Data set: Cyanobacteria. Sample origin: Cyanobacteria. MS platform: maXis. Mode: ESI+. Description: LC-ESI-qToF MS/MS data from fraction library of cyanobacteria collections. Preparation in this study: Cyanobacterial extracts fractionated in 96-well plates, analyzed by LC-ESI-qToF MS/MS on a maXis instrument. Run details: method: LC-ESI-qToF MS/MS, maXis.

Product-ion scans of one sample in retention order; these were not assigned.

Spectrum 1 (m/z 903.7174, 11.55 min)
m/z;intensity
227.0590;1000
499.1464;296
635.1776;289
431.1218;269
520.4958;240
295.0820;181
606.5864;179
363.1013;160
771.1844;142
839.2424;140
593.5439;129
321.0201;127
505.4616;127
661.6173;127
703.2045;121
493.4772;119
521.4922;119
271.1068;115
567.1640;111
603.7404;109
902.1125;105
219.2228;103
574.5294;99
267.2051;96
663.6428;94
608.5975;92
121.0386;90
403.1394;90

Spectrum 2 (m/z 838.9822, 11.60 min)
m/z;intensity
227.0592;1000
567.1644;314
431.1198;286
703.2100;129
363.0967;121
295.0830;90
159.0390;88
635.1758;87
636.1938;74
432.1265;73
568.1639;73
499.1361;72
771.2176;70
199.7870;68
227.0998;65
243.0357;65
494.2020;61
110.0304;60
798.7466;59
364.1028;57
228.0660;56
157.0509;54
643.8074;54
813.2285;54
146.1888;53
217.0292;53
538.3842;53
208.7803;51

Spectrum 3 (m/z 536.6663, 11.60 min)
m/z;intensity
472.0197;1000
493.7861;920
337.0841;694
533.5840;667
533.7996;667
227.0609;627
346.0367;613
520.8356;613
227.1148;587
490.0487;574
318.9543;560
454.0089;560
257.8406;547
363.1120;547
534.5112;547
290.9495;520
406.0218;520
452.0000;507
405.1518;494
403.0349;480
442.5024;480
496.5502;467
534.8237;467

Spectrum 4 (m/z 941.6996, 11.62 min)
m/z;intensity
227.0571;1000
585.5308;704
537.4844;561
557.4910;526
627.5623;451
543.4529;447
643.5635;447
540.4714;431
923.9742;423
558.4929;419
499.4417;415
865.9471;415
567.5197;383
614.5491;375
924.9697;360
499.1395;356
939.9714;332
553.4932;320
595.5301;320
431.1216;316
550.5031;300
644.5819;296
586.5269;292
882.9432;277
497.4250;273
568.5249;261
500.4481;257
644.5505;249

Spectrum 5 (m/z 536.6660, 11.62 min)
m/z;intensity
534.8282;1000
490.0407;881
494.7824;830
533.6539;762
263.2519;746
319.1288;746
365.0990;712
408.1107;712
227.0610;695
518.9918;695
335.4126;678
266.0889;661
485.8211;661
533.5641;661
337.0041;644
363.0972;644
200.9792;627
262.2419;627
499.7943;610
307.8015;593
506.8058;593

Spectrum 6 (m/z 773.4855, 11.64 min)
m/z;intensity
227.0598;1000
567.1641;607
431.1178;530
147.1867;458
361.1238;444
473.2999;395
363.1013;344
499.1405;338
635.1793;330
401.4127;321
417.2136;249
159.0467;209
569.1760;178
418.2166;169
447.8159;158
636.0228;158
500.1513;143
771.4255;140
627.6563;138
341.1425;132
438.0934;132
771.2231;129
738.8674;126
771.8448;126
250.2923;123
337.0866;120
364.0993;120
432.1220;120

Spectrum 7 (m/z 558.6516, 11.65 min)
m/z;intensity
353.2380;1000
235.2385;796
424.0930;796
556.7451;796
423.4906;779
331.0120;763
353.0510;763
476.5462;746
526.9950;729
217.0330;712
363.1017;712
159.0398;695
556.6248;695
271.1099;678
421.9271;678
516.7674;678
421.0838;661
555.6813;644
96.0315;610
285.0512;610
423.0933;610
227.0647;542

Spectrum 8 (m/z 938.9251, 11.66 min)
m/z;intensity
227.0593;1000
571.5058;676
627.5589;637
559.5010;581
585.5305;567
924.9596;560
557.4827;528
586.5373;490
613.5361;482
537.4798;426
526.4848;416
558.4874;387
673.5787;387
626.5670;380
525.4763;373
643.5668;345
881.9468;334
644.5726;320
159.0375;306
540.4952;306
363.1011;296
431.1181;296
421.0866;289
543.4485;289
551.4969;278
567.5059;275
514.4827;264
499.4522;260

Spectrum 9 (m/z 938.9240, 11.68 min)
m/z;intensity
227.0578;1000
558.4911;711
499.4529;531
923.9694;483
540.4742;380
865.9419;363
537.4775;357
526.4890;334
643.5565;332
644.5671;329
557.4828;317
431.1215;300
527.4954;300
543.4580;289
703.2083;289
585.5294;280
627.5546;274
854.9434;266
673.5846;260
538.4780;257
500.4387;254
571.5231;240
514.4819;237
567.5121;229
499.1383;220
635.1732;214
867.9290;214
586.5331;206

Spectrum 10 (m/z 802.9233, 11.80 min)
m/z;intensity
227.0582;1000
159.0425;224
431.1159;216
567.1655;196
363.0976;174
499.1364;120
365.1064;109
228.0609;100
799.9858;96
653.1809;94
106.1274;81
133.1608;79
219.0241;78
328.3155;78
347.2620;78
503.3829;78
357.3089;76
435.0925;76
531.0881;74
658.5084;74
718.3038;74
666.8049;72
431.2228;70
544.8147;70
625.1100;70
772.2195;70
531.1248;67
533.4717;67

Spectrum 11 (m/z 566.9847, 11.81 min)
m/z;intensity
227.0600;1000
363.1017;775
431.1214;582
159.0405;461
295.0819;138
564.8768;112
156.1616;104
564.6136;91
101.8866;87
228.0676;87
435.1133;87
510.8289;87
166.0808;85
535.0592;85
364.1077;83
333.3157;81
158.1004;79
266.0887;79
293.1984;79
533.6005;78
367.2701;76
155.0317;74
251.2221;74
252.9953;74
520.8240;74
432.1136;72
229.0601;70
434.1878;70

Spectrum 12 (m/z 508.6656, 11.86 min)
m/z;intensity
477.0283;1000
227.0606;900
506.8191;872
282.2080;829
243.0636;729
378.2466;729
246.0116;714
475.5294;714
503.1104;700
471.6521;671
244.0578;643
268.2296;643
425.0196;643
307.0508;629
454.6660;629
470.0366;629
493.7950;629
346.1092;614
439.3566;614
106.9967;600
292.2855;600
343.3408;600
506.7086;600
408.9754;571
241.0968;543
247.2277;543

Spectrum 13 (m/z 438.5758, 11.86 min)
m/z;intensity
395.0341;1000
194.2130;698
356.8123;683
395.4497;683
159.0354;667
219.0251;667
403.3987;651
322.0084;619
369.2144;619
301.3601;571
436.6675;571

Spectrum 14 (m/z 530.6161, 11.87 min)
m/z;intensity
227.0589;1000
363.1002;151
159.0415;117
528.8094;109
478.8910;103
377.3798;92
421.0930;92
323.9475;88
424.9991;88
228.0616;86
396.2973;86
165.1687;84
326.1907;82
431.1111;82
527.7855;82
259.2393;78
336.9526;76
432.1285;73

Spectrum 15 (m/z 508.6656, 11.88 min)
m/z;intensity
506.7754;1000
506.8067;723
447.9630;614
263.2484;594
486.9754;565
371.3392;485
461.5514;455
419.0611;446
235.2353;436
489.0511;436
49.0507;426
477.1283;426
296.3530;406
465.7350;406
227.0590;396
343.7800;396
437.4292;396
453.9999;396
474.5272;396
161.1285;386
308.0562;386
505.6113;386
158.9677;376
470.0194;366
266.1406;357
439.1546;357

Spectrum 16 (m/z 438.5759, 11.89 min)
m/z;intensity
373.1841;1000
310.8262;918
371.4249;837
372.3385;837
436.6551;837
48.0106;714

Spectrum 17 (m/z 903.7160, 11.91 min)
m/z;intensity
227.0588;1000
625.5632;629
538.5154;561
607.5464;459
565.5140;370
626.5691;353
537.5081;348
635.1869;293
539.5206;282
703.2015;257
295.0803;251
566.5172;248
431.1206;243
503.4823;241
521.5047;221
159.0393;220
499.1377;204
581.5469;185
885.9868;180
771.2222;168
886.9805;162
608.5467;155
624.5557;152
547.4925;147
363.0991;146
606.5472;144
567.1574;125
520.4955;122

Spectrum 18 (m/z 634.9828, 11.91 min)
m/z;intensity
227.0596;1000
431.1203;523
159.0394;501
363.0986;373
499.1440;198
228.0633;137
364.0992;107
214.9463;103
432.1185;97
186.8520;95
234.2692;95
295.0811;86
436.6595;80
266.0888;70
433.1290;67
501.1657;67
587.5374;67
222.9848;65
244.8796;65
229.0639;64
161.0932;61
363.9777;61
617.9290;61
593.9047;59
484.7772;58
243.0544;56
503.3295;56
482.7806;53

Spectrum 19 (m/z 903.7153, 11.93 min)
m/z;intensity
227.0594;1000
625.5677;871
565.5150;859
538.5182;619
635.1837;553
703.2042;500
771.2239;435
503.4833;422
539.5153;421
566.5252;410
607.5447;408
885.9857;401
537.5113;385
363.0986;341
626.5702;336
431.1230;288
521.5034;271
582.5624;242
159.0387;233
581.5511;230
901.9902;221
504.4896;207
839.2383;178
624.5565;175
567.1603;170
499.1366;161
606.5435;161
567.5246;156

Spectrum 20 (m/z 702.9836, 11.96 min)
m/z;intensity
227.0602;1000
431.1225;899
159.0392;521
567.1668;297
363.1012;211
635.1873;139
499.1368;136
345.3192;119
568.1658;109
432.1249;95
568.2058;95
160.0365;84
157.8180;83
699.3387;83
95.9263;80
501.2734;80
421.0612;78
219.0137;77
699.8079;74
699.9595;71
700.0898;71
563.1067;69
133.1266;65
600.8437;65
669.8011;65
186.1835;62
207.7666;60
289.2328;60

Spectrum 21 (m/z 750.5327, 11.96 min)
m/z;intensity
709.7196;1000
711.7240;593
710.7250;485
712.7276;265
227.0591;157
693.6825;61
695.6906;57
567.1504;56
685.7752;56
631.7433;52
351.2433;45
363.0938;45
177.1792;44
710.6443;44
385.4242;44
499.1315;44
234.1927;41
424.0484;39
570.9424;39
448.1620;39
709.3787;38
640.6104;37
442.5201;36
639.3262;36
654.6377;36
719.7356;35
113.0094;35
125.9361;35

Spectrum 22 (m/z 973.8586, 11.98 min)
m/z;intensity
227.0611;1000
363.1008;595
703.2056;482
431.1251;394
971.2263;338
159.0423;330
771.2238;310
351.2754;265
914.1098;254
295.0860;208
839.2441;190
802.9515;188
704.1992;186
635.1797;164
259.2207;144
499.1566;131
801.9205;131
907.2551;131
970.2009;128
972.1914;128
862.9839;122
915.1071;122
352.2695;117
972.0439;117
590.5290;115
334.2526;108
353.2810;108
407.3636;108

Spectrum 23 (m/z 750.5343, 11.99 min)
m/z;intensity
709.7236;1000
711.7224;839
710.7240;435
712.7286;316
227.0573;206
685.7585;152
694.6562;89
159.0392;77
713.7285;64
710.8551;63
711.8026;61
748.0306;58
695.6722;56
363.0931;53
694.6934;53
448.1271;52
747.9254;50
252.2175;49
709.6243;49
135.1185;48
269.2321;48
480.4529;45
631.7310;45
711.8852;45
669.5179;44
708.4793;44
148.0629;42
621.1209;42

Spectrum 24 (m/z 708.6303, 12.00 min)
m/z;intensity
495.5046;1000
663.7743;964
551.5948;744
664.7784;524
496.5099;438
607.6838;396
439.4136;334
552.5986;237
608.6889;192
227.0561;173
665.7819;165
706.8435;144
497.5131;101
553.6019;92
705.7975;89
383.3258;81
441.4159;76
442.4365;74
165.1717;73
414.1335;73
190.0579;66
313.9442;66
706.7711;66
440.4122;62
663.9974;62
376.2292;61
402.4486;61
519.1376;61

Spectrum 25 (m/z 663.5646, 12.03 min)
m/z;intensity
495.5066;1000
607.6827;565
439.4129;449
496.5097;427
227.0612;371
363.1039;360
608.6959;314
552.6021;299
159.0406;293
499.1350;283
383.3261;267
661.7668;247
431.1163;243
551.5936;229
497.5040;208
440.4135;196
661.8509;176
441.4362;162
295.0883;146
526.0846;111
597.2869;105
629.4089;99
160.0441;97
607.7751;97
147.1848;93
608.6176;93
609.6938;93
525.5571;91

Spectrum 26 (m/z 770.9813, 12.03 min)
m/z;intensity
227.0593;1000
499.1438;491
108.1316;393
363.1035;313
159.0409;290
567.1679;280
431.1242;250
703.1934;187
635.1798;167
147.1861;143
159.0703;106
501.1507;101
501.2334;90
271.1037;86
217.0238;78
568.1646;76
700.1900;76
727.7098;76
768.9238;75
359.3897;73
702.7471;73
235.2449;71
550.5459;71
296.0932;70
157.0587;68
295.0745;68
417.2097;68
473.2910;68

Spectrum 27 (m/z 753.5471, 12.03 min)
m/z;intensity
685.7661;1000
709.7225;857
686.7706;711
711.7225;623
710.7266;430
712.7281;373
687.7675;208
227.0629;185
693.6804;134
431.1213;102
750.7589;89
694.6962;81
159.0369;80
695.6757;80
369.3797;75
685.9246;70
553.6096;63
495.5183;62
751.8778;62
585.1908;59
751.1497;59
499.1409;57
185.1121;55
423.4829;55
688.7789;55
421.0816;54
447.3574;54
723.0399;53

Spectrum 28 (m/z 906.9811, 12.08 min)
m/z;intensity
227.0603;1000
771.2177;243
363.1031;180
499.1376;145
703.2036;145
903.9979;142
625.5676;136
635.1791;131
839.2518;116
567.1555;111
904.9946;108
431.1318;100
522.5137;90
249.2666;81
491.4496;81
159.0356;80
565.5226;77
626.5789;77
689.6732;76
661.6547;70
208.0536;66
354.9689;66
539.5139;64
351.0454;61
221.8006;60
380.0962;60
335.1832;58
722.7130;58

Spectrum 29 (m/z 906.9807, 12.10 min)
m/z;intensity
227.0602;1000
635.1851;322
771.2294;318
363.0985;305
703.2059;251
905.0091;227
904.0027;219
431.1185;182
538.5125;165
607.5689;162
566.5250;153
250.2362;143
888.0006;123
295.0824;121
608.5568;121
885.9756;121
565.5184;113
159.0399;111
686.7681;111
499.1521;108
869.9897;108
504.5000;103
567.1662;103
626.5648;101
627.5831;96
594.5711;89
246.3091;88
643.7692;88

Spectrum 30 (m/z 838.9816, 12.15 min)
m/z;intensity
227.0585;1000
567.1585;373
703.2003;300
431.1194;259
635.1763;241
771.2164;213
363.0990;164
499.1399;158
568.1635;145
159.0372;103
705.1974;101
175.2051;92
432.1132;82
295.0744;81
228.0677;80
704.2081;68
229.0620;65
364.1140;62
569.1666;62
280.3505;57
773.7620;53
173.1864;50
664.7831;49
160.0405;48
174.1623;46
439.3571;46
772.1902;46
709.4819;45

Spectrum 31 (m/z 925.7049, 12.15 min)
m/z;intensity
227.0563;1000
263.2512;927
922.0024;360
263.2865;345
625.5716;318
686.7655;276
922.9907;257
685.7695;253
270.0868;241
385.7188;211
541.2634;199
405.0539;195
431.1281;195
500.5040;195
553.4913;192
653.8497;192
906.2556;192
922.4533;188
635.1782;184
248.2324;180
476.3525;180
264.2511;176
571.5287;172
693.1710;172
130.0476;169
217.0166;169
327.1679;169
549.5386;169

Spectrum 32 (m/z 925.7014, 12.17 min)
m/z;intensity
227.0604;1000
363.1048;562
865.9655;521
264.2482;451
431.1234;451
261.2551;424
350.3356;417
908.9847;417
685.7493;382
244.7511;368
263.2154;368
267.2492;368
596.5787;354
537.4758;340
293.1089;326
370.2661;326
535.5228;326
593.1024;326
647.5793;326
188.8294;319
305.3013;319
515.4992;319
245.0448;312
505.5768;312
695.1966;312
263.2499;306
295.0736;306
260.2749;292

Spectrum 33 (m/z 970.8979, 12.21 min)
m/z;intensity
227.0601;1000
351.2752;683
839.2426;488
703.1984;474
363.0973;372
771.2373;353
915.1063;336
914.1086;328
305.3179;298
159.0396;289
969.1871;262
431.1217;253
559.4946;242
567.1621;229
646.8773;223
261.2358;212
861.9852;204
333.2536;201
323.2600;198
916.1343;187
801.9184;176
150.1750;171
295.0746;168
916.0904;168
364.0897;165
334.2613;157
685.7657;157
591.5551;154

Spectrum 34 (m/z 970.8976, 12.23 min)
m/z;intensity
227.0582;1000
351.2751;955
771.2339;507
703.2005;490
431.1212;455
159.0407;431
363.1005;413
914.1188;410
305.2466;378
567.1599;319
915.1295;295
839.2378;278
228.0671;271
315.2325;267
445.4723;260
861.9790;257
305.3213;240
306.2531;236
309.2806;222
732.9435;212
350.1619;201
863.0080;201
801.9305;194
388.9727;191
635.1752;188
802.9576;188
229.0783;184
245.1945;174

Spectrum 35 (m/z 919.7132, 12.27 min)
m/z;intensity
591.5449;1000
592.5471;489
677.6249;332
531.4943;243
659.6055;217
559.5045;208
678.6283;205
503.4846;132
227.0582;120
679.6334;117
532.4958;112
504.4919;103
593.5519;90
560.5043;88
901.9834;75
563.5331;74
660.6114;72
661.6111;63
476.4854;59
887.9442;54
363.1017;51
578.5702;51
546.5116;51
519.4888;50
549.5451;49
579.5621;49
513.4740;48
506.4977;48

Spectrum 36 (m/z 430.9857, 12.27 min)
m/z;intensity
227.0595;1000
159.0387;469
52.0568;91
217.0231;78
225.2853;71
157.0632;69
91.0176;67
228.0623;67
77.9599;62
173.0665;61
361.4105;59
363.1063;54
428.5091;52

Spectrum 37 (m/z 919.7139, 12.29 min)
m/z;intensity
591.5436;1000
592.5475;300
677.6231;251
531.4919;153
659.6053;148
559.4994;123
593.5516;99
660.6082;97
678.6264;91
532.4964;89
503.4842;80
518.4783;79
477.4903;72
504.4963;65
476.4852;48
563.5381;46
227.0585;44
515.4912;44
560.5071;36
609.5630;36
513.4634;31
549.5097;29
520.4974;29
533.5002;29
506.5073;28
478.4911;28
431.1154;27
516.4894;27

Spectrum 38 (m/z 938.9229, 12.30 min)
m/z;intensity
699.6171;1000
227.0591;770
363.0918;384
613.5306;370
635.1835;280
159.0397;260
537.4874;254
700.6190;252
936.0038;232
701.6227;210
431.1190;194
923.9744;180
525.4748;166
514.4813;150
567.1635;150
540.4648;142
499.4485;138
909.9835;136
673.5824;134
504.4837;132
277.3067;128
832.0057;122
503.4944;120
534.5158;120
526.4911;116
925.9883;114
771.2283;112
937.0071;112

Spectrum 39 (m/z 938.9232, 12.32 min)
m/z;intensity
699.6129;1000
227.0593;841
537.4896;615
700.6131;566
526.4933;282
635.1868;259
585.5311;244
923.9695;242
613.5352;231
558.4899;204
277.3070;201
503.4803;177
640.5932;156
363.1034;154
159.0405;143
771.2312;143
703.2047;141
499.1410;137
639.6002;136
865.9494;134
701.6146;130
614.5519;121
640.5576;121
639.5574;119
494.7999;110
630.5393;109
937.0186;101
472.4785;98

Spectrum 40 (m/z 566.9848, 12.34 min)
m/z;intensity
363.1003;1000
227.0588;996
431.1197;572
295.0788;562
159.0400;428
228.0580;153
365.1122;149
563.8594;132
499.1385;113
235.2415;99
524.8447;96
157.1009;92
160.0514;92
327.3496;92
294.1161;88
524.8101;88
142.8481;86
525.8028;84
133.1678;80
464.7348;78
369.7734;76
462.7328;76
564.9078;76
95.9886;73
273.1425;73
536.8430;73
98.9681;69
135.0628;69

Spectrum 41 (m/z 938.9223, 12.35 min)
m/z;intensity
699.6171;1000
700.6149;563
227.0599;214
639.5582;210
431.1172;189
613.5296;174
537.4819;170
277.3040;164
525.4785;157
159.0370;151
363.1047;148
541.4653;144
659.5613;144
514.4805;131
771.2241;128
526.4837;127
923.9730;123
585.5328;122
499.4412;120
558.5020;115
701.6240;110
635.1855;105
497.4415;102
924.9636;101
567.1604;91
295.0775;87
552.4759;83
229.1114;81

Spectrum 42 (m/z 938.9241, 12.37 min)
m/z;intensity
699.6132;1000
700.6187;428
537.4802;427
613.5391;283
639.5650;272
277.3112;267
363.0969;228
227.0601;225
558.4864;185
431.1202;180
499.1390;165
526.4798;155
539.4554;138
698.6167;135
935.9822;135
771.2267;132
538.4931;122
159.0378;120
514.4854;120
660.5310;118
483.4458;117
660.5895;117
567.1555;113
659.5671;105
673.6038;105
923.9697;105
924.9913;102
909.9472;98

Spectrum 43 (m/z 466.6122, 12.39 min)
m/z;intensity
227.0605;1000
407.8772;696
263.2549;683
464.7414;683
436.1353;622
159.0390;598
440.1355;585
295.0864;561
392.3680;549
425.9683;549
363.0917;537
331.1386;525
333.7374;525
464.4986;525
261.7262;500
253.9048;451
276.0619;451
280.1147;451
364.3042;451
397.3165;451
455.9447;451
235.2323;427
385.4118;427
406.3790;427
464.7818;427
367.0343;403

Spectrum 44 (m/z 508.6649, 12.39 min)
m/z;intensity
227.0579;1000
371.3405;597
426.6588;420
472.5000;412
272.9418;395
294.9393;387
373.3495;361
492.7826;361
506.7978;353
469.8425;345
452.0001;336
395.4102;311
506.6172;311
442.7538;303
490.4168;294
505.7534;294

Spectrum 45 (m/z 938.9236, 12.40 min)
m/z;intensity
699.6169;1000
227.0597;383
700.6188;372
363.1020;214
537.4847;214
538.4904;205
613.5321;186
639.5712;161
542.4932;160
614.5424;142
923.9966;135
641.5347;133
159.0396;123
525.4691;118
431.1240;116
907.2690;116
591.5548;112
703.2005;112
924.9913;112
910.9428;111
831.6455;107
698.1990;100
746.4674;100
572.5598;98
673.5878;98
569.5507;96
592.5450;91
701.6197;91

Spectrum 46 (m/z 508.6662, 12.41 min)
m/z;intensity
371.3419;1000
363.6890;930
506.7668;824
490.0568;772
307.1695;755
370.2673;737
448.3888;737
294.9257;719
448.1064;719
478.5166;719
471.9377;702
312.7068;684
336.9600;684
375.3486;684
420.1133;684
474.8093;684
369.3026;667
375.1558;649
227.0549;632
435.9026;632
466.7151;632
367.2778;614
506.8061;596

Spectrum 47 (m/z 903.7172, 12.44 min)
m/z;intensity
520.4975;1000
606.5747;570
519.4892;531
460.4461;373
521.5004;365
492.4878;339
548.5394;289
607.5794;264
635.5928;226
575.5435;206
227.0588;197
886.9866;189
505.4646;186
593.5601;142
493.4928;140
885.9778;123
461.4526;122
703.6847;103
887.9937;100
515.4932;97
547.5316;91
533.5133;90
636.5943;87
771.2247;86
431.1189;85
506.4714;83
703.2019;76
591.5395;75

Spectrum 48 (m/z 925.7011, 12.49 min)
m/z;intensity
227.0598;1000
527.4593;864
542.4885;803
628.5587;708
907.9707;648
569.5183;485
627.5485;439
543.4924;428
908.9872;424
908.9697;398
541.4736;375
555.5071;375
922.0042;348
159.0351;311
539.5015;295
657.6072;295
909.9726;288
528.4653;284
629.5709;284
556.5026;280
537.4713;261
597.5364;261
592.5573;257
598.5295;250
544.4895;239
894.9483;239
560.5156;231
593.5477;231

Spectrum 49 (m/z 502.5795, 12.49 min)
m/z;intensity
184.9786;1000
227.0591;986
229.0662;792
253.0208;764
363.1162;764
160.0439;750
359.4006;694
387.0434;653
468.0107;639
500.6624;639
502.5841;639
322.0087;611
298.3476;597
228.0597;569
500.6010;569
321.0128;555
458.0515;555
500.7492;541
295.0695;500
367.1140;486
454.4080;486
457.0614;361
390.0277;347

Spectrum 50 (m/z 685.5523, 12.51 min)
m/z;intensity
227.0651;1000
381.4632;670
681.2242;613
479.5057;579
499.1446;557
160.0791;545
347.2585;534
364.1031;534
559.1119;534
635.1844;534
655.4421;534
159.0355;523
433.1226;511
453.3641;511
664.4631;511
683.1532;511
148.1886;500
243.0390;500
619.3452;500
620.1083;488
363.0993;477
100.9624;454
337.0844;443
550.1435;432
665.7750;432
297.9660;420
418.2386;420
443.0054;398

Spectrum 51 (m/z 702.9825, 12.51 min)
m/z;intensity
227.0596;1000
431.1213;553
159.0387;260
363.1009;243
567.1650;231
499.1412;157
432.1255;71
190.8735;65
214.9609;62
617.7213;62
153.1217;61
433.1340;61
560.6711;58
635.1700;55
695.1623;55
700.3470;55
322.3052;54
364.1031;52
345.3247;50
670.2692;49
636.1838;48
201.0469;47
229.0843;47
243.0439;47
551.6003;47
641.8799;46
663.7728;46
495.4995;44

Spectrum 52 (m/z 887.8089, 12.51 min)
m/z;intensity
227.0604;1000
363.0921;645
609.5571;390
884.9683;320
479.3358;314
333.3752;308
144.8848;302
563.1437;302
775.9092;297
170.1642;279
280.2753;279
496.5950;279
685.7625;279
353.0652;267
259.1434;262
591.5472;262
664.7197;262
121.8634;256
776.8771;256
825.0971;256
403.3550;250
478.4645;250
776.9258;250
271.1098;244
295.0797;238
751.2507;238
217.0206;233
431.1323;233

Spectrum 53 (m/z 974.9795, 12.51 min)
m/z;intensity
494.8035;1000
363.1011;439
431.1209;408
495.8087;342
839.2441;311
227.0592;291
466.7578;160
907.2702;156
295.0822;151
499.1396;132
771.2108;108
537.5720;96
818.2211;96
602.5129;94
841.2549;94
496.8058;90
565.3947;90
245.0573;88
333.2758;88
260.2213;86
635.1876;86
243.0364;85
351.2760;83
467.1884;83
471.7130;83
929.7159;81
973.0630;81
421.0769;79

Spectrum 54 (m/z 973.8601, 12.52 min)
m/z;intensity
494.8009;1000
227.0580;924
703.1999;366
363.1054;353
495.8053;336
351.2744;285
159.0386;252
839.2433;226
295.0817;211
431.1168;189
333.2533;163
861.9765;155
840.2437;152
352.2788;147
567.1572;147
466.7579;140
305.2428;132
635.1759;129
496.8039;124
771.2294;110
334.2552;107
158.9929;104
914.1168;100
704.2051;94
261.2325;92
499.1353;92
325.3537;82
422.0988;82
